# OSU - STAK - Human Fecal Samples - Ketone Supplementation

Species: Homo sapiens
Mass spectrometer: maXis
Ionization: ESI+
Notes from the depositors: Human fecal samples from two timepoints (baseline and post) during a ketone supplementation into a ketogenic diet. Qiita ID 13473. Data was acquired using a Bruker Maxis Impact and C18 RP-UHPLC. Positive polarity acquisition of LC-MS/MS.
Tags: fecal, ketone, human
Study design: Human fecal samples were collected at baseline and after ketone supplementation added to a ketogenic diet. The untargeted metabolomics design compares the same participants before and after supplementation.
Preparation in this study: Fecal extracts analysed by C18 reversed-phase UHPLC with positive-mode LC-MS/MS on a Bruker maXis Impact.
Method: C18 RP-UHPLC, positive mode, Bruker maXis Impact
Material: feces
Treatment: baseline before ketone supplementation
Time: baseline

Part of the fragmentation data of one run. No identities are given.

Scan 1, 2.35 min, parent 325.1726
84.084 <0.05>
86.097 <0.05>
101.062 <0.07>
107.063 <0.07>
110.073 <0.06>
129.101 <0.04>
148.060 <0.08>
161.105 <0.04>
189.102 <0.09>
207.112 <1.00>
208.113 <0.06>
220.119 <0.08>
225.125 <0.08>
325.175 <0.62>

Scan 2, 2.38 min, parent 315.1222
86.098 <0.10>
101.059 <0.05>
105.034 <0.38>
106.035 <0.04>
114.096 <0.04>
120.082 <0.05>
123.079 <0.05>
129.104 <0.05>
149.060 <1.00>
150.063 <0.12>
159.113 <0.15>
171.149 <0.04>
173.125 <0.05>
277.128 <0.05>

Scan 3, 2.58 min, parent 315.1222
86.099 <0.10>
105.035 <0.33>
110.071 <0.08>
120.079 <0.12>
123.080 <0.07>
129.103 <0.10>
130.083 <0.06>
132.082 <0.07>
147.093 <0.05>
149.060 <1.00>
150.061 <0.17>
151.064 <0.05>
159.109 <0.07>
185.098 <0.05>

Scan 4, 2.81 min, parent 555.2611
72.082 <0.06>
84.082 <0.06>
86.098 <0.05>
101.071 <0.05>
129.103 <0.05>
136.076 <0.06>
230.113 <0.04>
267.092 <0.05>
283.100 <0.05>
329.146 <0.05>
357.212 <0.05>
393.213 <0.12>
396.146 <0.05>
555.263 <1.00>

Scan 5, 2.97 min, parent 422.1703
84.081 <0.03>
86.097 <0.03>
101.070 <0.02>
120.082 <0.07>
129.102 <0.02>
136.076 <0.08>
143.119 <0.02>
147.109 <0.02>
195.090 <0.05>
305.156 <0.15>
363.161 <1.00>
364.165 <0.18>
365.167 <0.04>
422.169 <0.33>

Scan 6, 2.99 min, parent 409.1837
84.083 <0.06>
86.098 <0.08>
120.082 <0.12>
129.105 <0.17>
136.077 <0.10>
148.077 <0.05>
156.080 <0.04>
180.103 <0.06>
195.087 <0.08>
273.123 <0.04>
349.184 <0.24>
350.185 <0.04>
407.189 <1.00>
409.184 <0.53>

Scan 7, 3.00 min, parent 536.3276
87.046 <0.11>
89.061 <0.57>
113.061 <0.12>
129.103 <0.09>
131.071 <0.15>
133.086 <1.00>
157.132 <0.09>
159.093 <0.08>
177.109 <0.30>
195.087 <0.09>
221.134 <0.09>
337.104 <0.16>
415.254 <0.12>
501.284 <0.08>

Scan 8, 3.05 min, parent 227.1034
100.992 <0.45>
119.002 <0.27>
126.045 <0.22>
139.052 <0.22>
145.017 <0.53>
148.056 <0.15>
161.064 <0.44>
163.027 <1.00>
181.036 <0.31>
183.077 <0.25>
189.041 <0.50>
205.091 <0.17>
207.053 <0.84>
227.102 <0.14>

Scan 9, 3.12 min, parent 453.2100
86.099 <0.05>
110.070 <0.03>
116.073 <0.02>
120.066 <0.02>
129.101 <0.02>
136.076 <0.03>
175.119 <0.02>
195.089 <0.04>
237.115 <0.02>
393.209 <0.30>
394.213 <0.03>
395.222 <0.02>
451.214 <1.00>
453.209 <0.73>

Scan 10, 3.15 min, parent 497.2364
497.235 <1.00>

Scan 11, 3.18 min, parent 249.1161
100.991 <0.26>
119.002 <0.20>
139.051 <0.28>
145.017 <0.54>
161.064 <0.48>
163.028 <0.92>
181.037 <0.34>
183.078 <0.23>
189.043 <0.55>
205.090 <0.25>
207.053 <1.00>
227.103 <0.34>
233.068 <0.74>
249.116 <0.37>

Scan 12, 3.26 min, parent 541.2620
541.262 <1.00>

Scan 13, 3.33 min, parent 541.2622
84.083 <0.01>
120.082 <0.02>
136.077 <0.01>
195.089 <0.02>
213.123 <0.01>
215.141 <0.02>
217.117 <0.01>
337.101 <0.01>
481.260 <0.12>
482.264 <0.02>
483.266 <0.01>
539.267 <1.00>
541.263 <0.90>

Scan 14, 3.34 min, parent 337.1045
84.083 <0.07>
110.072 <0.13>
120.081 <1.00>
121.084 <0.15>
128.072 <0.06>
136.077 <0.06>
161.100 <0.06>
164.070 <0.05>
177.102 <0.14>
181.093 <0.06>
207.092 <0.06>
335.179 <0.06>
337.101 <0.19>

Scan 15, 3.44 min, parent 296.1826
58.046 <0.11>
71.051 <0.04>
73.031 <0.35>
80.057 <0.11>
87.045 <0.09>
89.061 <1.00>
90.065 <0.05>
102.068 <0.21>
115.076 <0.02>
117.090 <0.02>
124.081 <0.05>
133.086 <0.29>
134.088 <0.04>
177.113 <0.11>

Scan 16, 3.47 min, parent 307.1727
89.061 <0.24>
124.077 <0.16>
126.091 <0.38>
133.085 <0.12>
136.075 <0.66>
138.091 <0.88>
144.074 <0.17>
152.072 <0.15>
164.070 <1.00>
165.070 <0.12>
166.086 <0.25>
180.101 <0.35>
193.064 <0.13>
291.170 <0.12>

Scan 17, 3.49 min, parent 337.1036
89.061 <0.80>
133.085 <1.00>
145.017 <0.46>
161.065 <0.35>
174.071 <0.35>
177.114 <0.68>
183.077 <0.38>
189.042 <0.44>
207.054 <0.64>
233.068 <0.67>
240.111 <0.37>
251.077 <0.65>
277.095 <0.71>
315.157 <0.52>

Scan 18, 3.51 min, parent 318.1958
58.046 <0.07>
73.031 <0.41>
80.057 <0.11>
87.046 <0.12>
89.061 <1.00>
90.064 <0.03>
102.068 <0.15>
111.073 <0.04>
115.075 <0.03>
124.081 <0.07>
133.086 <0.44>
134.089 <0.04>
146.093 <0.03>
177.111 <0.11>

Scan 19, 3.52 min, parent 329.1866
73.031 <0.22>
80.056 <0.13>
87.046 <0.08>
89.061 <1.00>
90.064 <0.10>
131.067 <0.15>
133.086 <0.66>
144.070 <0.13>
149.060 <0.25>
177.112 <0.41>
191.074 <0.10>
193.066 <0.08>
217.094 <0.08>
261.116 <0.08>

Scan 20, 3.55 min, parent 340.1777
89.062 <0.86>
105.036 <0.33>
133.085 <1.00>
136.074 <0.33>
164.069 <0.72>
165.074 <0.45>
177.111 <0.26>
180.101 <0.25>
189.043 <0.28>
207.055 <0.30>
233.072 <0.30>
251.083 <0.44>
337.669 <0.30>
340.179 <0.40>

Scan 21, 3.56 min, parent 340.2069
58.046 <0.13>
73.031 <0.26>
80.056 <0.08>
87.047 <0.11>
89.061 <1.00>
124.082 <0.11>
133.086 <0.77>
164.068 <0.15>
177.111 <0.21>
180.099 <0.09>
209.076 <0.08>
233.063 <0.07>
315.662 <0.08>
337.672 <0.06>

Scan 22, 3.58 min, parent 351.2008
73.031 <0.15>
80.056 <0.06>
87.046 <0.10>
89.061 <1.00>
102.069 <0.08>
124.081 <0.05>
131.065 <0.04>
133.086 <0.63>
134.090 <0.05>
144.074 <0.06>
177.111 <0.22>
193.065 <0.03>
221.138 <0.04>
261.121 <0.04>

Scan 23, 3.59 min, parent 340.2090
58.047 <0.12>
73.031 <0.49>
80.056 <0.15>
87.045 <0.13>
89.061 <1.00>
90.064 <0.04>
102.068 <0.21>
105.034 <0.03>
111.074 <0.05>
124.080 <0.11>
133.086 <0.57>
155.100 <0.03>
159.102 <0.03>
177.113 <0.09>

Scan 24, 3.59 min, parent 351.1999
73.031 <0.18>
80.057 <0.05>
87.045 <0.10>
89.061 <1.00>
90.065 <0.05>
102.069 <0.09>
124.081 <0.07>
131.068 <0.09>
133.086 <0.68>
134.091 <0.07>
144.075 <0.10>
177.111 <0.23>
221.136 <0.05>
243.112 <0.04>

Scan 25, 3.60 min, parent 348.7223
58.046 <0.04>
73.030 <0.19>
80.057 <0.09>
84.084 <0.03>
87.046 <0.09>
89.061 <1.00>
90.065 <0.05>
102.067 <0.09>
124.081 <0.10>
131.070 <0.04>
133.086 <0.56>
177.112 <0.18>
180.102 <0.06>
287.146 <0.04>

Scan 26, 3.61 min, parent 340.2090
58.046 <0.07>
73.031 <0.37>
80.057 <0.13>
87.046 <0.14>
89.061 <1.00>
90.061 <0.07>
102.070 <0.12>
105.033 <0.14>
124.077 <0.10>
133.087 <0.44>
146.093 <0.06>
168.103 <0.07>
177.112 <0.12>
323.121 <0.08>

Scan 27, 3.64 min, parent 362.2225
58.046 <0.06>
73.031 <0.41>
80.057 <0.16>
87.046 <0.13>
89.061 <1.00>
90.064 <0.09>
102.069 <0.17>
105.034 <0.03>
111.074 <0.04>
124.082 <0.08>
133.086 <0.59>
134.089 <0.04>
146.096 <0.03>
177.112 <0.16>

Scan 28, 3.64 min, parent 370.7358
58.046 <0.04>
73.031 <0.21>
80.057 <0.13>
87.046 <0.13>
89.061 <1.00>
90.064 <0.03>
102.069 <0.15>
111.073 <0.03>
124.081 <0.10>
133.085 <0.79>
134.090 <0.05>
144.075 <0.05>
177.111 <0.29>
221.139 <0.03>

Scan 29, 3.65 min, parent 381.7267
73.031 <0.10>
87.045 <0.09>
89.061 <1.00>
133.085 <0.86>
144.077 <0.12>
177.111 <0.42>
195.088 <0.09>
207.054 <0.09>
218.097 <0.11>
221.138 <0.11>
233.069 <0.13>
251.080 <0.15>
277.095 <0.12>
359.182 <0.12>

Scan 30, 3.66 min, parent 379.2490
73.030 <0.14>
80.056 <0.13>
89.061 <1.00>
102.068 <0.15>
124.081 <0.09>
133.086 <0.92>
177.112 <0.25>
180.101 <0.13>
189.041 <0.10>
207.054 <0.11>
221.139 <0.08>
233.069 <0.08>
251.081 <0.08>
277.095 <0.16>
